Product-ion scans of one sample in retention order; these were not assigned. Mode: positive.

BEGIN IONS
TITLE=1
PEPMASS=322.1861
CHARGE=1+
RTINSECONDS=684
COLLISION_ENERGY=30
59.1052 81
83.9573 92
102.5012 76
111.0806 100
146.1169 86
END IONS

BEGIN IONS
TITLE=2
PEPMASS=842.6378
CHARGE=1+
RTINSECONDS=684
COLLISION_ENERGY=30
146.9821 3
184.0732 100
227.7790 2
433.2362 2
471.8230 2
500.3225 2
647.9221 2
659.5007 5
784.5912 6
836.7902 2
END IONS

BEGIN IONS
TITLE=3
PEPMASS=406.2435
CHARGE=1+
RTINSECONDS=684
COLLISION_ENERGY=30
51.7764 84
54.4814 84
88.1120 100
139.4356 99
160.2198 90
272.3557 85
336.5393 83
END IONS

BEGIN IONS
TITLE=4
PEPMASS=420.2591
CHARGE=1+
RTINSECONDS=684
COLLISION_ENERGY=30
52.6648 100
90.5810 99
208.7395 99
END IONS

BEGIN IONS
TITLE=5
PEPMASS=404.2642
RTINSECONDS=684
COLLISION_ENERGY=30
88.1119 100
95.0751 28
179.9426 36
195.0739 29
199.8640 31
262.2996 30
END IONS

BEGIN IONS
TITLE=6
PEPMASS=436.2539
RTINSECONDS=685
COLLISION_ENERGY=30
71.0855 15
105.1349 15
138.1845 14
149.0233 100
167.0337 31
217.7846 13
292.3642 12
END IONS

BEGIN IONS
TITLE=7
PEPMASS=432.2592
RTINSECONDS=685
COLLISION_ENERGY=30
52.5946 28
75.4628 26
86.5795 32
88.1121 100
END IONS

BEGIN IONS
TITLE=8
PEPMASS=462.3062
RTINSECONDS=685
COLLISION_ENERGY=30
88.1118 100
102.1273 75
123.0801 87
161.8975 63
203.1979 77
300.0496 69
335.2377 65
END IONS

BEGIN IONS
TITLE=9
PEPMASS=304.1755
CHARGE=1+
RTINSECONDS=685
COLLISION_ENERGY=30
56.6588 98
67.6891 94
68.3544 81
81.0102 90
218.8983 100
END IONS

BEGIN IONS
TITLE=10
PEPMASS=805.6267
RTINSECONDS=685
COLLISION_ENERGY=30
86.0963 27
146.9817 100
184.0729 30
344.9793 3
405.0334 4
452.3782 4
524.3100 5
601.5202 27
619.3242 5
623.5013 88
747.4926 40
END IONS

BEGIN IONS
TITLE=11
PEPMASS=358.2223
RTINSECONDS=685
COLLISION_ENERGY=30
82.9023 33
88.1121 100
102.1274 42
144.1313 31
151.1496 33
END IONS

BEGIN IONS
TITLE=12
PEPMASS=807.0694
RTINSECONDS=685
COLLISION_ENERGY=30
86.0963 24
95.0855 4
109.1008 2
146.9816 100
184.0730 6
263.2368 2
465.2387 3
601.5203 22
602.5211 9
623.3699 2
623.5007 59
624.5035 29
747.4932 27
748.4942 13
END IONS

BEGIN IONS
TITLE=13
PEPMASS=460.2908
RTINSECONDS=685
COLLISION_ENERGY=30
88.1120 98
102.1271 56
119.0856 65
139.0306 35
159.0651 100
204.0558 36
324.3483 35
383.3154 57
END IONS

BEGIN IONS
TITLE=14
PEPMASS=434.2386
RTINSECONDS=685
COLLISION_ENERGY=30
70.9548 36
88.1119 100
105.9246 40
172.7937 44
246.0706 36
END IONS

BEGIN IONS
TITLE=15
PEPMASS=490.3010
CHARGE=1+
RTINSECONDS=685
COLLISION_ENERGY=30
59.0606 51
60.0037 36
88.1125 100
137.9154 38
END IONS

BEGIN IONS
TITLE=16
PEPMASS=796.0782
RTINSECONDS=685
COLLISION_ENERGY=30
86.0962 3
124.9995 1
184.0733 100
END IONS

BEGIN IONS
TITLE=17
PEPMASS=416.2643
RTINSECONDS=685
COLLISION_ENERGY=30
88.1120 100
118.1242 26
317.7406 25
412.7813 26
END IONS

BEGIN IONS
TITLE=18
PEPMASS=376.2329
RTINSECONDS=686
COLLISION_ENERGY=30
88.1120 100
97.0649 48
99.0435 69
139.0463 41
364.2488 49
END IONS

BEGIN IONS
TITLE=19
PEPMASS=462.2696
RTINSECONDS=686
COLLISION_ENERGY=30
59.0604 53
88.1120 100
102.1279 69
137.0949 52
END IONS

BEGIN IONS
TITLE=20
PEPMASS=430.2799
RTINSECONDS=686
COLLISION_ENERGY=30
88.1120 100
343.2491 24
END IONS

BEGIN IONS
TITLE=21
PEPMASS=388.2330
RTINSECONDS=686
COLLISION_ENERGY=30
71.8958 17
88.1120 100
89.9114 18
181.8878 17
END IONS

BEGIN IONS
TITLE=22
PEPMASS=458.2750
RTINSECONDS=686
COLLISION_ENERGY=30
71.3736 27
74.9719 29
88.1120 100
94.8098 31
398.4260 26
END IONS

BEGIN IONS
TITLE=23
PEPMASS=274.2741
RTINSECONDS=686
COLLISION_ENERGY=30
78.0655 22
171.9908 19
221.1172 29
239.1277 41
274.2731 100
END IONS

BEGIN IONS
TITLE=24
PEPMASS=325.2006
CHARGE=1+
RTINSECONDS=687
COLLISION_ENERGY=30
73.9217 94
78.9095 95
108.9069 97
123.0799 96
200.9886 100
254.2637 88
302.0307 91
END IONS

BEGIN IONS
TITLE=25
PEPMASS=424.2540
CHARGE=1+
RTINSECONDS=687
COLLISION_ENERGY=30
101.0590 100
110.9505 58
114.9778 64
275.0984 75
291.2513 59
END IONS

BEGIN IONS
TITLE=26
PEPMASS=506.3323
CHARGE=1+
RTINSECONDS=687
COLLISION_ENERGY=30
59.0604 32
88.1118 100
97.0649 41
98.9300 29
167.2162 33
241.7258 30
END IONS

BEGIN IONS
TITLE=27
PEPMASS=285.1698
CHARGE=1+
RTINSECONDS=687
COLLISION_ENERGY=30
64.4502 95
138.3876 100
140.1523 93
END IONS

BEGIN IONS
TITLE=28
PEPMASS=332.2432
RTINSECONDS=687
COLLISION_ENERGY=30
88.1123 100
101.8714 48
140.9794 56
169.9663 54
END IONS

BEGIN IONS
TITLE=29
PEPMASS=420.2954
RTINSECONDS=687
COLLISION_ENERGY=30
59.0601 100
107.8949 49
163.0241 54
180.1085 56
287.1426 54
END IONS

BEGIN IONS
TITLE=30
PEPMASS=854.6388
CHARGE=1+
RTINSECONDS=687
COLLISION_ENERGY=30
184.0738 100
213.2569 26
404.2285 32
467.7328 26
END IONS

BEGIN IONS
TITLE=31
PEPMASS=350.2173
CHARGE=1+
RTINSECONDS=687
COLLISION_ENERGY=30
52.8589 93
67.8418 87
83.5631 100
156.5034 99
176.8631 84
END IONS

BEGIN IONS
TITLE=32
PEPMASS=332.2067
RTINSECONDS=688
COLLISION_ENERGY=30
52.9220 64
55.5869 51
77.5322 66
88.1122 100
293.7611 60
END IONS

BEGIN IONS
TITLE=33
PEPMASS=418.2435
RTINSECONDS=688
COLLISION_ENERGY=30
52.0425 46
59.0603 46
73.0582 43
88.1119 100
END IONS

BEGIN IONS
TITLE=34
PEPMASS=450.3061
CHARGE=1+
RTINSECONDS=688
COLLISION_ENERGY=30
59.0602 46
88.1121 100
97.0646 30
100.1208 26
141.0915 29
END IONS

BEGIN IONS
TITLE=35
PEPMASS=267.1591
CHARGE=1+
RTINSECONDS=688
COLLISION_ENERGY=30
50.0664 87
66.0600 95
103.9647 81
209.9655 86
267.1568 100
END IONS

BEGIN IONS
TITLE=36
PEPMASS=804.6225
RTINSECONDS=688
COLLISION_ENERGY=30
117.9239 13
158.7820 14
168.3535 12
184.0735 100
479.4888 13
END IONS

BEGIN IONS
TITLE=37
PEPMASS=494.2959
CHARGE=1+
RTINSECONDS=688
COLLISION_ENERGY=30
57.4754 97
62.5589 92
63.9404 91
77.3287 87
372.4725 100
END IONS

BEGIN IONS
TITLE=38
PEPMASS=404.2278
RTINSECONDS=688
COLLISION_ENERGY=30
78.4595 34
88.1119 100
91.8758 29
97.2932 30
109.1017 33
END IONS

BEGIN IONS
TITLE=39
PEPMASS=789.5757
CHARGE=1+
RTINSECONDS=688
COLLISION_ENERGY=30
152.9402 49
184.0742 100
195.2343 34
506.7056 44
603.5338 96
END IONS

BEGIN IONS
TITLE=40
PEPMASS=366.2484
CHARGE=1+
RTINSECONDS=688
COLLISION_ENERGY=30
75.0119 84
128.9674 83
175.0186 100
END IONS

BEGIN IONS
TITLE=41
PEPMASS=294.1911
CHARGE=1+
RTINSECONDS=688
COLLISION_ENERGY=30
51.8648 100
70.7478 87
83.4985 81
150.5101 97
185.4416 89
244.3282 99
END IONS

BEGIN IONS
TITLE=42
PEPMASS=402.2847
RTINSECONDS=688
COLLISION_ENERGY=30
57.8560 32
85.1977 32
88.1121 100
102.1273 51
111.6287 37
185.8195 37
END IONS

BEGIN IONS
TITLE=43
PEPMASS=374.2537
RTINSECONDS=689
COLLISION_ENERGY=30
62.4355 65
63.5591 67
88.1123 100
92.9098 69
177.7932 73
END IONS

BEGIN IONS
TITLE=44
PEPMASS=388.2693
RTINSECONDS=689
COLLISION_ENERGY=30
59.0603 35
88.1117 100
141.8852 20
282.7741 23
END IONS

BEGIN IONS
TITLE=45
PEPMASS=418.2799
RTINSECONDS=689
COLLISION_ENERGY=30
59.0606 48
88.1121 100
102.1276 50
183.9437 42
347.3311 49
END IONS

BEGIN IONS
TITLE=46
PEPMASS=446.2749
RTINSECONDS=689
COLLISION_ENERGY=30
56.0132 26
62.0049 26
88.1121 100
102.1277 55
169.0873 28
257.0546 27
259.7669 34
351.2310 30
352.8820 27
END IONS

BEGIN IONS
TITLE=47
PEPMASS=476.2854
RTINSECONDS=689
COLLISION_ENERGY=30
59.0604 63
74.0965 69
88.1119 100
99.0434 56
322.9437 52
END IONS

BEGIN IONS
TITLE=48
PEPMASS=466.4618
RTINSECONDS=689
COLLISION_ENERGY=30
99.0440 11
102.9866 9
283.2621 12
466.4615 100
END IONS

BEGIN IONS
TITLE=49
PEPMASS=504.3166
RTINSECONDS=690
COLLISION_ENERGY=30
81.5903 49
83.6065 43
88.1122 100
102.1272 60
109.7244 48
126.6997 47
127.4203 42
212.2850 47
410.4556 49
END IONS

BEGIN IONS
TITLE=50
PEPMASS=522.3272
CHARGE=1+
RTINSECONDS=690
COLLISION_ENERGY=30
88.1120 100
102.1278 93
128.0206 84
501.0890 72
END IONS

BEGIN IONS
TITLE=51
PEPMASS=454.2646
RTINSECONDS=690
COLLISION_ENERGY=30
88.1118 100
88.7449 70
END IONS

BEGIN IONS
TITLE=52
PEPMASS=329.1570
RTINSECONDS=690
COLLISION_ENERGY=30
104.6126 87
161.0950 100
END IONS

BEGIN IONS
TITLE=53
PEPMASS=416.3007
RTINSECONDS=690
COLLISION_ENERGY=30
54.0027 30
62.0616 32
82.0047 30
88.1121 100
END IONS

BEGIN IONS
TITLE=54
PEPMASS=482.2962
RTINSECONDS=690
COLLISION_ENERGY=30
89.0085 31
89.0596 90
133.0862 100
177.1122 31
209.2553 31
END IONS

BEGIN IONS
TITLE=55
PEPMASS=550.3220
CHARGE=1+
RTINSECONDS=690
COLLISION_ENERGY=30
69.2442 91
79.1329 89
89.1418 85
92.8204 78
96.8057 85
111.4390 100
111.8868 85
116.7882 86
167.6394 80
235.5504 75
318.7165 90
END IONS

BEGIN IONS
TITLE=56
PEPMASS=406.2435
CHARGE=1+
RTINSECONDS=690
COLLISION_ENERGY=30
56.8461 86
62.0377 95
65.3242 94
95.5342 86
119.9417 94
209.1848 90
223.4345 100
END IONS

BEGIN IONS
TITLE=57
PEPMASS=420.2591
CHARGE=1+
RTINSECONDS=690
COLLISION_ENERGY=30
57.0026 100
60.1616 82
60.2663 86
77.6456 86
399.3078 86
END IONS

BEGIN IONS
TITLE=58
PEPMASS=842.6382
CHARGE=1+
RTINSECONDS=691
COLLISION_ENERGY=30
102.0950 6
154.9326 6
184.0731 100
303.0987 6
308.0347 6
395.8775 7
480.4284 7
678.0015 6
762.0365 7
784.6005 8
END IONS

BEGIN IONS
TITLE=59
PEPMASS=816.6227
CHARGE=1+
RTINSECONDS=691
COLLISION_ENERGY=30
86.0967 2
105.0109 2
184.0731 100
223.1430 2
471.0344 2
758.5681 8
END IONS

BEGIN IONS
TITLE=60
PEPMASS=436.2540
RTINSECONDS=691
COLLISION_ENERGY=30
52.0189 17
71.0854 20
99.0445 18
149.0229 100
167.0340 27
247.2252 16
314.3622 14
378.2446 15
END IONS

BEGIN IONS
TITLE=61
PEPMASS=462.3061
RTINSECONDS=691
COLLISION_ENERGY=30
59.0604 54
77.9597 54
88.1119 100
99.0440 69
188.0766 63
262.3022 58
301.6996 62
END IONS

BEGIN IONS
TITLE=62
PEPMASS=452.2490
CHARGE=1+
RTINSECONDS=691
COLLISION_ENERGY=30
69.5053 67
89.0595 71
90.5768 58
99.0443 74
133.0858 100
END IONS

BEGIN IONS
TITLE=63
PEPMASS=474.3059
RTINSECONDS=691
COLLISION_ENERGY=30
88.1119 100
102.1275 82
217.8917 65
236.9375 66
END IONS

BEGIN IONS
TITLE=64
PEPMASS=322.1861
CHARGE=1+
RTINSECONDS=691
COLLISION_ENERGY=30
66.9772 99
100.8860 94
117.1490 100
186.9567 74
228.2110 86
240.7947 100
END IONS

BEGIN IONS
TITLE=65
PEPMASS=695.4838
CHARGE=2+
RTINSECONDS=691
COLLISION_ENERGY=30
248.2876 29
284.4966 30
340.3220 100
595.4342 39
695.4854 58
769.4517 32
1094.7487 29
END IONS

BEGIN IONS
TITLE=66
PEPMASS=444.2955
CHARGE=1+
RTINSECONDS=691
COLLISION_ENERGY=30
53.0708 38
59.0608 43
88.1120 100
174.1326 37
245.1377 33
END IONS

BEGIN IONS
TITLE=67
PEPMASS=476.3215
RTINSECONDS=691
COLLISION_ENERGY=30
59.0605 100
88.1117 88
97.5105 64
116.2748 61
155.7041 67
375.5399 64
END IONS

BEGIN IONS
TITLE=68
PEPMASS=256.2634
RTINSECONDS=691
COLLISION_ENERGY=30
58.0620 18
59.8086 23
71.5568 21
77.8449 18
85.2189 17
116.2600 16
146.4133 20
175.3949 18
256.2641 100
END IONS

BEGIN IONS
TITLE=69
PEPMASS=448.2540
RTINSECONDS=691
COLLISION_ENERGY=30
55.5679 19
68.6068 18
88.1120 100
92.9199 21
284.3239 20
END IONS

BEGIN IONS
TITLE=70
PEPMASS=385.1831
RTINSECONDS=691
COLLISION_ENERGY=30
73.0221 60
97.0644 64
109.0646 100
250.2572 59
END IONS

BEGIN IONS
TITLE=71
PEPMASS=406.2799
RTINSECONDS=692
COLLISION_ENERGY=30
88.1119 100
174.0986 65
246.0385 46
284.9363 46
298.8284 56
319.3847 51
END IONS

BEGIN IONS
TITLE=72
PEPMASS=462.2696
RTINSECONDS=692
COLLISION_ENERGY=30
61.1051 41
63.7692 56
68.6641 44
75.7944 46
75.8003 45
88.1123 100
115.0730 43
120.6685 45
148.5666 49
166.7599 43
172.2937 49
309.7103 48
END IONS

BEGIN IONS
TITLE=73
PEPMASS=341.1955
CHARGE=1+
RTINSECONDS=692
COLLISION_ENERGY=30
50.0399 88
50.5807 76
67.8493 84
71.3310 95
73.7719 100
78.7924 78
91.9877 78
169.4020 80
282.7715 89
END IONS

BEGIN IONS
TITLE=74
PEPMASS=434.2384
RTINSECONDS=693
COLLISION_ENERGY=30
54.6837 58
74.0967 62
88.1120 100
208.4692 61
END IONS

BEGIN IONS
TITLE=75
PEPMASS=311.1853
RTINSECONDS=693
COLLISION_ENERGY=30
58.9082 92
109.0178 100
END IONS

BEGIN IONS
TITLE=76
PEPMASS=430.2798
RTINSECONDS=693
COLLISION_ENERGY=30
88.1120 100
102.1279 45
226.1308 45
342.0074 39
END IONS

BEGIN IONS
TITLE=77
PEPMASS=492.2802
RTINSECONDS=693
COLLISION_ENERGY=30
88.1121 100
102.1276 93
151.9444 57
416.9797 60
END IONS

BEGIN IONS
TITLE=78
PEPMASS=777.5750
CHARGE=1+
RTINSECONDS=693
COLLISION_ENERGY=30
86.0964 23
490.3283 100
518.6643 20
575.5100 21
591.5358 22
741.8889 20
END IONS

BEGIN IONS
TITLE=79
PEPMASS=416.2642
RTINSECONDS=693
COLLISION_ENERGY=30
57.9204 43
88.1120 100
94.0762 49
113.0327 47
135.9275 49
175.2164 42
273.1419 50
356.0402 46
END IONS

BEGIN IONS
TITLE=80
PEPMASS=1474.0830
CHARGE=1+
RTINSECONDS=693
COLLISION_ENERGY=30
155.0341 6
184.0732 100
274.7696 6
747.3191 6
758.5608 9
852.4232 7
1349.7229 6
END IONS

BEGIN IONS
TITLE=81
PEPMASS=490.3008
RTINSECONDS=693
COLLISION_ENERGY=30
57.8611 38
88.1119 100
97.7193 36
100.1113 35
113.2321 36
237.6910 37
317.4502 40
390.2336 43
END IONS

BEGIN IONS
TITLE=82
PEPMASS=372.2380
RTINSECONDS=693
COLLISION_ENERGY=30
71.9820 56
88.1120 100
212.2558 54
241.2088 55
END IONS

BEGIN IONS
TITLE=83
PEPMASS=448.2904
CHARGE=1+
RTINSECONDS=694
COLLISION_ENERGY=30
84.5889 29
88.1122 100
101.4796 30
140.8262 27
234.5808 29
END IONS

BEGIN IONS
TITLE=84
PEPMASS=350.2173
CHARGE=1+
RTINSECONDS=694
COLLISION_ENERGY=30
76.9336 90
139.0757 88
228.9448 94
289.9393 100
END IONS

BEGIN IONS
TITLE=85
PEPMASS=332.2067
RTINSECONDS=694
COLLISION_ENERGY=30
59.3326 89
73.2380 100
112.6178 91
157.1550 86
205.5689 81
END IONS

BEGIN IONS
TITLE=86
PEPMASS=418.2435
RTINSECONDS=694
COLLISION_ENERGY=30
60.9940 68
88.1122 100
102.1273 74
135.1425 59
381.3335 71
END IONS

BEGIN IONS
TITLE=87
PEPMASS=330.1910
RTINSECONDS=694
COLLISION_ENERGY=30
158.5891 100
174.6671 90
280.9248 85
281.0131 96
END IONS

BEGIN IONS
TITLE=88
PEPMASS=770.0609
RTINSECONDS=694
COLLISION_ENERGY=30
86.0965 8
125.0006 2
146.9816 24
184.0518 4
184.0731 100
185.0770 4
490.3302 11
491.3336 2
575.5049 6
586.4944 3
597.4860 7
598.4807 3
721.4766 6
758.5639 2
END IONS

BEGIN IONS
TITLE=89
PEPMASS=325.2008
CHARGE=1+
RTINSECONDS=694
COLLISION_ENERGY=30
79.8791 81
96.9475 82
123.0797 88
164.8068 100
END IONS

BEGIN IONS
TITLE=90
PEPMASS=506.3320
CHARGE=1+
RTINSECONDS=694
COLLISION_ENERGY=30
88.1119 100
198.3078 53
END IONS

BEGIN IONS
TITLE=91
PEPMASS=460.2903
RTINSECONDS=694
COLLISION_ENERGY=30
159.0648 100
208.9821 59
365.0032 55
383.3158 81
458.3799 58
END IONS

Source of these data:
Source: Caenorhabditis elegans
Mass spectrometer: Thermo Orbitrap ID-X Tribrid
Genotype: osm-8(dr170) mutant
Method: positive mode lipidomics, C18
Medium: NGM plates with OP50, 51 mM NaCl
Time: day 1 adult
Material: whole worms (day 1 adults)
Sample: sample source: C.Elegans tissue
Data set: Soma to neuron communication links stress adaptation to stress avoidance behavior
